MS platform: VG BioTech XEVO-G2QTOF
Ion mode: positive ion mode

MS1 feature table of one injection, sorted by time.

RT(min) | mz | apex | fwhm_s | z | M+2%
5.33 | 551.229 | 8.6e2 | 1 | - | -
5.33 | 285.222 | 5.7e2 | 4 | - | -
5.33 | 284.173 | 1.4e3 | 2 | - | -
5.33 | 547.203 | 8.9e2 | 1 | - | -
5.33 | 987.513 | 5.7e2 | 3 | - | -
5.33 | 123.080 | 1.4e3 | 4 | - | -
5.33 | 472.274 | 8.0e2 | 1 | 1 | -
5.34 | 592.294 | 5.5e2 | 1 | - | -
5.34 | 569.239 | 1.0e3 | 1 | - | -
5.34 | 487.268 | 9.3e2 | 1 | - | -
5.34 | 443.289 | 7.8e2 | 1 | - | -
5.34 | 1201.450 | 5.8e2 | 1 | - | -
5.34 | 1091.517 | 7.4e2 | 2 | 1 | -
5.34 | 719.333 | 1.3e3 | 1 | - | -
5.34 | 565.212 | 1.2e3 | 3 | - | -
5.34 | 339.108 | 8.8e2 | 4 | - | -
5.34 | 468.252 | 6.1e2 | 1 | - | -
5.34 | 1087.512 | 5.6e2 | 1 | 1 | -
5.34 | 457.296 | 8.3e2 | 4 | - | -
5.34 | 440.296 | 7.2e2 | 1 | - | -
5.34 | 239.182 | 6.4e2 | 1 | - | -
5.34 | 468.243 | 5.8e2 | 3 | - | -
5.35 | 490.290 | 8.1e2 | 2 | - | -
5.35 | 740.351 | 7.8e2 | 1 | - | -
5.35 | 301.216 | 1.2e3 | 3 | - | -
5.35 | 569.247 | 1.1e3 | 0 | 1 | -
5.35 | 1187.476 | 1.1e3 | 1 | 1 | 29
5.35 | 577.274 | 8.2e2 | 1 | - | -
5.35 | 285.184 | 1.6e3 | 3 | - | -
5.35 | 487.263 | 9.1e2 | 1 | - | -
5.35 | 257.190 | 7.9e2 | 3 | - | -
5.35 | 472.276 | 1.3e3 | 1 | - | -
5.35 | 443.283 | 1.3e3 | 2 | - | -
5.35 | 720.334 | 1.1e3 | 3 | - | -
5.35 | 533.223 | 1.1e3 | 1 | 1 | -
5.35 | 409.166 | 7.3e2 | 2 | 1 | -
5.35 | 339.110 | 6.6e2 | 1 | - | -
5.36 | 443.276 | 1.2e3 | 1 | - | -
5.36 | 569.237 | 1.2e3 | 1 | - | -
5.36 | 151.075 | 1.2e3 | 2 | - | -
5.36 | 267.174 | 9.5e2 | 4 | - | -
5.36 | 421.273 | 8.0e2 | 2 | - | -
5.36 | 439.284 | 1.5e3 | 3 | - | -
5.36 | 454.267 | 6.4e2 | 1 | - | -
5.36 | 469.258 | 5.5e2 | 3 | - | -
5.36 | 405.288 | 1.2e3 | 1 | 1 | -
5.36 | 342.154 | 9.3e2 | 1 | - | -
5.36 | 207.066 | 6.3e2 | 5 | - | -
5.36 | 141.091 | 5.6e2 | 2 | - | -
5.36 | 409.170 | 8.4e2 | 0 | - | -
5.36 | 239.178 | 7.1e2 | 1 | - | -
5.36 | 1090.504 | 7.0e2 | 1 | - | -
5.36 | 725.372 | 6.8e2 | 2 | - | -
5.37 | 187.097 | 1.3e3 | 4 | - | -
5.37 | 609.298 | 9.2e2 | 2 | - | -
5.37 | 436.257 | 6.3e2 | 3 | - | -
5.37 | 553.242 | 5.8e2 | 1 | - | -
5.37 | 443.269 | 5.7e2 | 1 | - | -
5.37 | 301.184 | 1.2e3 | 1 | - | -
5.37 | 533.228 | 1.1e3 | 2 | - | -
5.37 | 467.239 | 6.5e2 | 1 | - | -
5.37 | 552.246 | 9.6e2 | 3 | - | -
5.37 | 490.285 | 8.3e2 | 2 | - | -
5.37 | 547.209 | 5.7e2 | 1 | - | -
5.37 | 577.305 | 1.1e3 | 4 | - | -
5.37 | 623.373 | 1.0e3 | 1 | - | -
5.37 | 584.216 | 6.9e2 | 1 | - | -
5.38 | 577.252 | 5.8e2 | 1 | - | -
5.38 | 720.323 | 1.2e3 | 2 | - | -
5.38 | 311.201 | 1.2e3 | 3 | - | -
5.38 | 486.262 | 6.3e2 | 1 | - | -
5.38 | 342.658 | 5.6e2 | 1 | - | -
5.38 | 311.237 | 1.4e3 | 3 | 1 | -
5.38 | 389.285 | 8.7e2 | 2 | - | -
5.38 | 151.074 | 8.1e2 | 2 | - | -
5.38 | 609.310 | 6.3e2 | 1 | - | -
5.38 | 605.371 | 1.8e3 | 3 | 1 | -
5.38 | 325.115 | 7.1e2 | 3 | - | -
5.38 | 455.277 | 6.1e2 | 1 | - | -
5.38 | 426.308 | 1.3e3 | 3 | - | -
5.38 | 387.201 | 7.3e2 | 2 | - | -
5.38 | 484.319 | 6.0e2 | 1 | - | -
5.38 | 533.211 | 5.7e2 | 2 | - | -
5.39 | 342.154 | 9.1e2 | 2 | - | -
5.39 | 577.262 | 7.7e2 | 1 | - | -
5.39 | 623.381 | 1.4e3 | 2 | - | -
5.39 | 785.435 | 1.2e3 | 2 | - | -
5.39 | 683.260 | 6.1e2 | 1 | - | -
5.39 | 408.298 | 9.8e2 | 1 | - | -
5.40 | 785.420 | 8.2e2 | 1 | - | -
5.40 | 487.273 | 6.5e2 | 1 | - | -
5.40 | 578.305 | 6.0e2 | 1 | - | -
5.40 | 591.290 | 9.7e2 | 2 | - | -
5.40 | 255.212 | 7.0e2 | 1 | - | -
5.40 | 344.154 | 6.2e2 | 1 | - | -
5.40 | 591.280 | 1.1e3 | 2 | - | -
5.40 | 592.301 | 6.7e2 | 1 | - | -
5.40 | 253.198 | 5.7e2 | 1 | - | -
5.41 | 559.298 | 5.5e2 | 2 | - | -
5.41 | 610.296 | 8.1e2 | 1 | - | -
5.41 | 784.417 | 1.7e3 | 1 | 1 | 12
5.41 | 689.351 | 1.1e3 | 1 | 1 | -
5.41 | 459.310 | 1.1e3 | 4 | 1 | -
5.41 | 558.290 | 1.6e3 | 2 | - | -
5.41 | 683.252 | 9.9e2 | 2 | - | -
5.41 | 471.278 | 9.7e2 | 4 | - | -
5.41 | 253.195 | 6.8e2 | 2 | - | -
5.42 | 711.318 | 5.8e2 | 1 | - | -
5.42 | 255.210 | 1.3e3 | 3 | - | -
5.42 | 231.050 | 9.7e2 | 3 | - | -
5.42 | 689.358 | 1.4e3 | 1 | 1 | -
5.42 | 501.325 | 1.4e3 | 3 | 1 | -
5.42 | 422.201 | 1.0e3 | 2 | - | -
5.42 | 344.149 | 7.5e2 | 1 | - | -
5.42 | 812.424 | 5.9e2 | 1 | 1 | -
5.42 | 285.221 | 6.1e2 | 1 | - | -
5.42 | 610.305 | 1.4e3 | 2 | 1 | -
5.42 | 828.439 | 5.4e2 | 1 | - | -
5.43 | 297.169 | 1.1e3 | 2 | 1 | -
5.43 | 749.385 | 7.9e2 | 2 | 1 | -
5.43 | 273.222 | 7.0e2 | 2 | - | -
5.43 | 812.450 | 6.8e2 | 2 | - | -
5.43 | 552.237 | 6.6e2 | 1 | - | -
5.43 | 341.160 | 1.2e3 | 2 | - | -
5.43 | 311.239 | 6.6e2 | 3 | - | -
5.43 | 359.170 | 1.1e3 | 1 | - | -
5.43 | 1335.623 | 1.0e3 | 1 | - | -
5.43 | 784.404 | 6.5e2 | 1 | - | -
5.43 | 558.282 | 6.3e2 | 1 | - | -
5.43 | 487.265 | 5.4e2 | 2 | - | -
5.43 | 483.310 | 1.4e3 | 2 | - | -
5.43 | 503.258 | 1.3e3 | 1 | - | -
5.43 | 127.039 | 7.5e2 | 4 | - | -
5.43 | 453.253 | 6.1e2 | 1 | - | -
5.43 | 682.239 | 6.8e2 | 1 | - | -
5.44 | 548.260 | 1.8e3 | 4 | - | -
5.44 | 339.108 | 1.6e3 | 5 | 1 | -
5.44 | 323.150 | 1.3e3 | 3 | - | -
5.44 | 407.297 | 1.0e3 | 3 | - | -
5.44 | 471.273 | 7.6e2 | 1 | - | -
5.44 | 435.254 | 1.8e3 | 3 | - | -
5.44 | 552.239 | 8.8e2 | 1 | - | -
5.44 | 305.245 | 7.2e2 | 1 | - | -
5.44 | 267.174 | 7.1e2 | 3 | - | -
5.44 | 1287.660 | 6.8e2 | 3 | 1 | -
5.44 | 431.218 | 8.2e2 | 1 | 1 | -
5.44 | 610.318 | 5.5e2 | 1 | - | -
5.44 | 231.051 | 6.1e2 | 1 | - | -
5.44 | 285.223 | 5.7e2 | 1 | - | -
5.45 | 365.142 | 1.5e3 | 3 | 1 | -
5.45 | 409.169 | 1.4e3 | 3 | - | -
5.45 | 311.203 | 1.1e3 | 2 | - | -
5.45 | 239.178 | 9.3e2 | 2 | - | -
5.45 | 359.173 | 8.9e2 | 1 | - | -
5.45 | 293.193 | 5.9e2 | 2 | - | -
5.45 | 283.207 | 1.2e3 | 2 | - | -
5.45 | 989.499 | 5.4e2 | 2 | - | -
5.45 | 408.261 | 1.4e3 | 2 | 1 | -
5.45 | 566.225 | 1.1e3 | 1 | - | -
5.45 | 1071.506 | 1.0e3 | 1 | - | -
5.45 | 1349.606 | 8.1e2 | 1 | 1 | -
5.45 | 255.212 | 7.7e2 | 1 | - | -
5.45 | 173.154 | 6.9e2 | 2 | - | -
5.45 | 406.281 | 6.7e2 | 1 | - | -
5.45 | 391.154 | 6.1e2 | 1 | - | -
5.45 | 827.439 | 5.5e2 | 1 | 1 | -
5.45 | 143.070 | 1.4e3 | 3 | - | -
5.45 | 534.226 | 1.2e3 | 3 | - | -
5.45 | 737.353 | 9.2e2 | 1 | - | -
5.45 | 454.270 | 7.3e2 | 3 | - | -
5.45 | 1151.456 | 6.3e2 | 1 | - | -
5.45 | 1204.477 | 1.3e3 | 1 | - | -
5.45 | 1151.430 | 5.6e2 | 2 | - | -
5.46 | 1071.492 | 1.4e3 | 1 | - | -
5.46 | 548.254 | 1.2e3 | 2 | - | -
5.46 | 1169.454 | 7.8e2 | 1 | - | -
5.46 | 738.339 | 7.4e2 | 1 | - | -
5.46 | 436.262 | 5.4e2 | 2 | - | -
5.46 | 529.192 | 9.5e2 | 1 | - | -
5.46 | 1086.501 | 7.7e2 | 1 | - | -
5.46 | 567.229 | 6.6e2 | 1 | - | -
5.46 | 1068.473 | 5.9e2 | 1 | - | -
5.46 | 443.315 | 1.3e3 | 1 | - | -
5.46 | 653.234 | 1.1e3 | 2 | - | -
5.46 | 505.266 | 6.8e2 | 1 | - | -
5.46 | 1349.590 | 5.5e2 | 1 | - | -
5.46 | 586.224 | 8.9e2 | 3 | 1 | -
5.46 | 1124.496 | 5.4e2 | 1 | - | -
5.46 | 339.113 | 1.1e3 | 1 | - | -
5.46 | 317.179 | 1.0e3 | 1 | - | -
5.46 | 1072.504 | 6.7e2 | 3 | 1 | -
5.47 | 1067.467 | 1.2e3 | 5 | - | -
5.47 | 1170.474 | 7.5e2 | 1 | - | -
5.47 | 314.141 | 1.3e3 | 2 | - | -
5.47 | 487.260 | 1.2e3 | 3 | - | -
5.47 | 1050.458 | 7.4e2 | 2 | - | -
5.47 | 1197.497 | 7.0e2 | 1 | - | -
5.47 | 431.223 | 1.9e3 | 2 | - | -
5.47 | 567.209 | 8.6e2 | 2 | - | -
5.47 | 1151.466 | 7.6e2 | 1 | - | -
